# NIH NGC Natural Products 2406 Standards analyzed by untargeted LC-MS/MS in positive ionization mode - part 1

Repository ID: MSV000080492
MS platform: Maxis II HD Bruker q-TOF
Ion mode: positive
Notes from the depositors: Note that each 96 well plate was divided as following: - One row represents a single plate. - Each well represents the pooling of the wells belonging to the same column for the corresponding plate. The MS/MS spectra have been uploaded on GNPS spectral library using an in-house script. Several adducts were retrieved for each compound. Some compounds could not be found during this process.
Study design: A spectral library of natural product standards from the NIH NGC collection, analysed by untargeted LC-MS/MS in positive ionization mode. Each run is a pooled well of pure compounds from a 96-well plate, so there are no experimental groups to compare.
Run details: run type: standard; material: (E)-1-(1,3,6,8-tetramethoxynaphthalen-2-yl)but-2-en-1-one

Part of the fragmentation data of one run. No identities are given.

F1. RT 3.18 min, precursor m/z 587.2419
200.096 / 66; 234.064 / 25; 255.082 / 40; 256.083 / 83; 257.087 / 40; 261.117 / 24; 270.105 / 118; 271.107 / 304; 272.060 / 47; 272.083 / 42; 275.094 / 155; 282.099 / 42; 287.091 / 148; 288.095 / 32; 297.124 / 409; 298.128 / 89; 299.138 / 33; 306.703 / 27; 311.139 / 94; 479.485 / 28; 571.213 / 26; 587.241 / 999

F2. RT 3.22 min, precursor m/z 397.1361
173.096 / 144; 175.074 / 259; 179.090 / 193; 203.071 / 141; 231.065 / 158; 232.072 / 181; 241.028 / 151; 243.066 / 258; 249.108 / 165; 256.122 / 146; 261.070 / 176; 271.093 / 207; 272.069 / 449; 275.093 / 999; 287.095 / 638; 287.129 / 196; 288.100 / 158; 301.112 / 150; 317.143 / 502; 318.147 / 183; 352.165 / 141; 368.129 / 154

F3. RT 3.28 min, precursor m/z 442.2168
144.082 / 41; 239.085 / 27; 252.095 / 32; 253.095 / 68; 254.109 / 28; 255.116 / 26; 266.106 / 32; 267.111 / 67; 269.129 / 74; 279.114 / 41; 281.092 / 25; 281.128 / 22; 282.102 / 401; 283.106 / 84; 284.117 / 63; 296.116 / 20; 297.124 / 522; 298.129 / 120; 299.144 / 24; 384.172 / 21; 427.191 / 57; 442.214 / 999

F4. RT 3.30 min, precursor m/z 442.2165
130.065 / 33; 240.101 / 36; 252.098 / 63; 253.097 / 54; 254.104 / 56; 255.108 / 35; 266.106 / 49; 267.115 / 77; 268.097 / 44; 269.101 / 30; 269.131 / 44; 281.096 / 45; 281.123 / 31; 282.101 / 617; 283.108 / 105; 284.113 / 62; 285.119 / 35; 297.124 / 599; 298.131 / 240; 299.143 / 51; 427.201 / 43; 442.212 / 999

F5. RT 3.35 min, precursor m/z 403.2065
72.983 / 35; 224.089 / 44; 231.122 / 37; 237.108 / 51; 239.078 / 49; 241.098 / 37; 241.134 / 37; 252.086 / 42; 253.097 / 132; 255.109 / 33; 267.113 / 59; 269.130 / 114; 270.087 / 31; 280.122 / 38; 281.094 / 99; 282.103 / 490; 283.105 / 145; 284.117 / 64; 297.126 / 613; 298.129 / 121; 388.181 / 253; 403.205 / 999

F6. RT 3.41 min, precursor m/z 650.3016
232.073 / 25; 258.090 / 33; 261.076 / 50; 272.068 / 23; 275.093 / 338; 276.097 / 44; 284.106 / 36; 286.122 / 31; 287.092 / 220; 287.125 / 24; 288.095 / 34; 302.116 / 34; 317.140 / 999; 318.143 / 151; 494.180 / 35

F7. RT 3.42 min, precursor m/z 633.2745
203.070 / 25; 215.067 / 29; 232.072 / 48; 235.069 / 26; 243.073 / 48; 247.064 / 44; 258.077 / 33; 261.080 / 72; 271.097 / 25; 272.072 / 93; 273.083 / 35; 275.091 / 568; 276.093 / 58; 284.109 / 54; 285.116 / 30; 286.126 / 54; 287.092 / 316; 290.142 / 29; 317.139 / 999; 318.142 / 144; 343.120 / 41; 559.186 / 28

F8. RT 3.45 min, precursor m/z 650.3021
232.075 / 40; 258.092 / 27; 259.097 / 27; 272.069 / 42; 274.121 / 42; 274.945 / 22; 275.093 / 475; 276.099 / 103; 284.107 / 46; 286.123 / 117; 287.093 / 210; 288.096 / 72; 289.108 / 31; 301.101 / 28; 302.121 / 61; 317.140 / 999; 318.145 / 157

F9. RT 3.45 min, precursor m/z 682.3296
232.071 / 30; 234.090 / 39; 248.109 / 21; 249.113 / 186; 250.114 / 23; 258.090 / 33; 261.076 / 46; 275.092 / 446; 275.127 / 38; 276.098 / 64; 284.101 / 38; 286.118 / 34; 287.092 / 188; 288.100 / 39; 299.129 / 25; 317.140 / 999; 318.143 / 169; 349.166 / 169

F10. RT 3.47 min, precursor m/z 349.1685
158.072 / 123; 160.051 / 89; 174.067 / 97; 175.076 / 280; 186.069 / 203; 191.069 / 155; 201.053 / 108; 202.064 / 117; 203.073 / 155; 217.050 / 116; 218.096 / 288; 219.065 / 198; 231.068 / 278; 232.072 / 142; 234.090 / 411; 235.062 / 165; 249.114 / 932; 250.118 / 90; 260.070 / 130; 275.093 / 999; 275.126 / 238; 276.098 / 115

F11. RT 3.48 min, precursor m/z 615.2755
253.111 / 98; 254.114 / 38; 268.120 / 28; 269.130 / 58; 275.092 / 67; 282.114 / 131; 283.118 / 34; 284.115 / 36; 287.094 / 25; 295.145 / 104; 296.117 / 29; 297.123 / 69; 298.128 / 36; 299.143 / 33; 310.135 / 68; 311.138 / 65; 325.156 / 163; 326.165 / 125; 339.171 / 61; 340.176 / 32; 600.247 / 37; 615.272 / 999

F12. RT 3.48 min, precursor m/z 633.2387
186.067 / 21; 231.067 / 27; 233.047 / 23; 257.085 / 36; 259.063 / 42; 275.092 / 126; 285.115 / 39; 289.108 / 826; 290.113 / 156; 317.104 / 999; 318.108 / 150; 615.187 / 70

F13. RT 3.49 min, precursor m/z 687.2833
152.108 / 21; 260.070 / 22; 275.093 / 72; 276.096 / 27; 309.073 / 24; 317.133 / 30; 319.155 / 26; 339.123 / 400; 340.123 / 63; 341.134 / 24; 346.371 / 24; 371.146 / 999; 372.139 / 107; 475.823 / 26; 642.196 / 22; 687.292 / 41

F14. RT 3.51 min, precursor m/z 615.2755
253.108 / 77; 261.076 / 54; 269.123 / 108; 270.135 / 58; 275.098 / 169; 282.112 / 102; 284.113 / 50; 295.144 / 78; 296.121 / 47; 297.124 / 52; 299.134 / 44; 310.125 / 72; 311.141 / 86; 324.148 / 47; 325.156 / 184; 326.156 / 97; 339.165 / 112; 340.176 / 38; 358.151 / 71; 600.249 / 43; 601.278 / 35; 615.273 / 999

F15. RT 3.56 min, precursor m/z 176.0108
76.998 / 156; 86.004 / 608; 87.996 / 95; 94.983 / 91; 95.009 / 999; 95.997 / 79; 97.001 / 75; 99.007 / 70; 102.953 / 73; 104.016 / 370; 105.071 / 63; 106.952 / 36; 107.989 / 82; 109.986 / 61; 111.026 / 96; 116.004 / 354; 118.003 / 48

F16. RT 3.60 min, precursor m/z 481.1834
150.037 / 296; 151.035 / 37; 165.049 / 350; 186.067 / 33; 191.064 / 705; 192.065 / 65; 233.075 / 67; 241.087 / 26; 258.090 / 47; 261.075 / 97; 268.112 / 36; 272.060 / 25; 275.091 / 333; 276.099 / 62; 284.108 / 51; 285.113 / 40; 286.121 / 41; 287.092 / 303; 288.091 / 59; 302.119 / 82; 317.139 / 999; 318.143 / 153

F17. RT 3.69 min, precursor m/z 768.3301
136.062 / 97; 162.078 / 207; 204.089 / 118; 230.105 / 138; 258.089 / 39; 260.067 / 42; 275.093 / 999; 276.096 / 103; 284.106 / 41; 286.120 / 31; 287.092 / 161; 288.097 / 34; 302.116 / 33; 317.139 / 659; 318.146 / 96; 452.191 / 141; 453.195 / 34; 478.210 / 211; 479.216 / 70; 520.222 / 278; 521.221 / 59; 768.324 / 250

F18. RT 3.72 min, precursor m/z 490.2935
280.049 / 31; 281.059 / 78; 282.066 / 44; 324.071 / 53; 324.117 / 878; 325.118 / 133; 406.199 / 27; 408.214 / 307; 409.215 / 66; 490.289 / 999

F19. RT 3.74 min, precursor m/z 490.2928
268.053 / 44; 280.051 / 62; 281.061 / 158; 282.064 / 27; 324.117 / 999; 325.120 / 128; 406.201 / 61; 408.211 / 286; 409.217 / 60; 490.290 / 896

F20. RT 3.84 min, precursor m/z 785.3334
153.064 / 46; 179.082 / 37; 221.213 / 48; 225.101 / 38; 263.062 / 40; 275.092 / 88; 276.094 / 35; 289.118 / 31; 317.136 / 131; 325.098 / 34; 326.117 / 29; 339.124 / 154; 398.147 / 43; 399.199 / 33; 469.195 / 435; 470.153 / 57; 470.198 / 136; 471.211 / 43; 586.702 / 28; 599.147 / 28; 633.135 / 36; 785.328 / 999

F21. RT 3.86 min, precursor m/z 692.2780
70.067 / 53; 231.070 / 65; 234.085 / 57; 249.115 / 187; 260.074 / 54; 261.076 / 353; 262.082 / 53; 275.090 / 999; 276.095 / 160; 286.118 / 39; 287.092 / 58; 313.107 / 227; 315.088 / 127; 317.150 / 38; 341.101 / 66; 356.147 / 42; 367.120 / 38; 384.146 / 240; 412.140 / 209; 531.166 / 42; 632.246 / 39; 660.250 / 47

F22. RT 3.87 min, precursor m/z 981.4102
232.070 / 25; 260.066 / 36; 273.124 / 21; 274.113 / 36; 275.093 / 999; 275.129 / 46; 276.093 / 180; 299.134 / 30; 300.086 / 27; 317.141 / 47; 590.233 / 52; 633.244 / 56; 905.386 / 119; 906.390 / 75; 949.379 / 424; 950.379 / 188; 951.380 / 46

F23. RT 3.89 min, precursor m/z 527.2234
92.050 / 70; 158.062 / 20; 169.052 / 22; 183.049 / 23; 184.063 / 27; 213.103 / 25; 224.744 / 21; 231.066 / 22; 237.102 / 96; 261.101 / 943; 262.104 / 123; 278.000 / 24; 279.113 / 999; 280.115 / 69

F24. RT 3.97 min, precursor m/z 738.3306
86.060 / 43; 157.063 / 117; 183.082 / 30; 225.088 / 743; 226.093 / 98; 234.093 / 34; 249.114 / 842; 250.114 / 127; 258.090 / 33; 261.080 / 40; 275.093 / 526; 276.096 / 83; 284.105 / 59; 286.116 / 49; 287.093 / 205; 288.098 / 51; 299.138 / 29; 302.117 / 49; 317.140 / 999; 318.140 / 97; 360.148 / 114; 473.195 / 54

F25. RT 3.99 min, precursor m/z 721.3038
86.062 / 42; 115.053 / 80; 157.062 / 250; 218.094 / 101; 225.088 / 569; 226.092 / 78; 234.092 / 66; 249.113 / 999; 250.118 / 139; 258.087 / 43; 261.078 / 66; 272.107 / 35; 275.092 / 703; 276.101 / 57; 284.108 / 95; 286.119 / 38; 287.092 / 299; 288.096 / 71; 302.117 / 48; 317.139 / 934; 318.143 / 157; 360.148 / 69

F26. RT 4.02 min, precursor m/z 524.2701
139.085 / 86; 175.100 / 137; 186.074 / 149; 201.120 / 89; 204.106 / 108; 208.968 / 116; 216.144 / 177; 232.013 / 98; 234.153 / 306; 258.090 / 99; 258.150 / 189; 275.086 / 599; 276.103 / 155; 276.161 / 791; 285.116 / 116; 287.095 / 385; 302.112 / 91; 303.120 / 91; 317.140 / 999; 330.090 / 91; 343.140 / 133; 492.271 / 96

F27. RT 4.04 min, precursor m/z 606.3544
159.081 / 229; 201.092 / 274; 211.062 / 175; 215.071 / 341; 217.049 / 185; 229.088 / 751; 230.093 / 191; 247.095 / 295; 257.084 / 444; 258.083 / 192; 261.112 / 261; 275.095 / 817; 289.104 / 195; 303.127 / 521; 307.160 / 210; 331.121 / 285; 349.167 / 439; 377.162 / 999; 423.204 / 546; 424.212 / 243; 469.246 / 343; 543.276 / 312

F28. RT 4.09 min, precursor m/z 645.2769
231.103 / 88; 253.087 / 28; 259.063 / 29; 261.113 / 561; 262.117 / 85; 267.104 / 32; 283.098 / 26; 297.112 / 62; 299.093 / 51; 299.128 / 58; 311.129 / 64; 315.124 / 62; 329.139 / 999; 330.143 / 131; 577.247 / 117; 578.251 / 30; 583.215 / 38; 599.236 / 32; 613.246 / 195; 614.249 / 63; 615.229 / 43; 645.270 / 308

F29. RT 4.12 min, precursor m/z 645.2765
175.078 / 99; 209.093 / 112; 219.106 / 102; 223.077 / 170; 261.068 / 131; 261.114 / 943; 262.117 / 236; 268.033 / 102; 297.119 / 160; 299.143 / 159; 315.121 / 127; 329.140 / 999; 330.144 / 179; 505.176 / 94; 533.211 / 99; 539.175 / 106; 569.176 / 95; 577.238 / 129; 578.246 / 205; 604.219 / 116; 613.241 / 357; 630.260 / 100

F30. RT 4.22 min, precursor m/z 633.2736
232.076 / 109; 241.090 / 148; 245.119 / 63; 258.088 / 72; 271.071 / 58; 273.111 / 72; 275.091 / 932; 296.066 / 65; 297.148 / 76; 299.134 / 65; 301.109 / 140; 314.081 / 118; 325.109 / 66; 325.144 / 201; 326.150 / 64; 329.104 / 212; 331.151 / 94; 353.155 / 60; 354.145 / 68; 357.166 / 78; 385.168 / 999; 386.166 / 83
